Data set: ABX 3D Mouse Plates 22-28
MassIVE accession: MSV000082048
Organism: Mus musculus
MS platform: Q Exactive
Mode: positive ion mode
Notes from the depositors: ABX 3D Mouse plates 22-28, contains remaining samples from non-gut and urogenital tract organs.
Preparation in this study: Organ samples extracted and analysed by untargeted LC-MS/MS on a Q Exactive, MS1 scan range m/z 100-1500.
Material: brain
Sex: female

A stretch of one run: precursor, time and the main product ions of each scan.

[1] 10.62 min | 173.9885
```
mz=87.9768 relInt=65
mz=132.0809 relInt=100
```

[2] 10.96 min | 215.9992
```
mz=77.0227 relInt=7
mz=87.9770 relInt=100
mz=110.9410 relInt=6
mz=173.9885 relInt=56
```

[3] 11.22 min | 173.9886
```
mz=100.8984 relInt=23
mz=128.9401 relInt=23
mz=132.0809 relInt=100
```

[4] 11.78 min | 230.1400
```
mz=58.0656 relInt=11
mz=62.0606 relInt=1
mz=82.0651 relInt=1
mz=107.0602 relInt=4
mz=147.0921 relInt=1
mz=148.0867 relInt=24
mz=149.0709 relInt=4
mz=149.0825 relInt=4
mz=172.0870 relInt=6
mz=172.1120 relInt=1
mz=185.9774 relInt=1
mz=188.1183 relInt=3
mz=189.0764 relInt=1
mz=189.1135 relInt=25
mz=190.0962 relInt=2
mz=211.1256 relInt=1
mz=213.1137 relInt=5
mz=230.1416 relInt=100
```
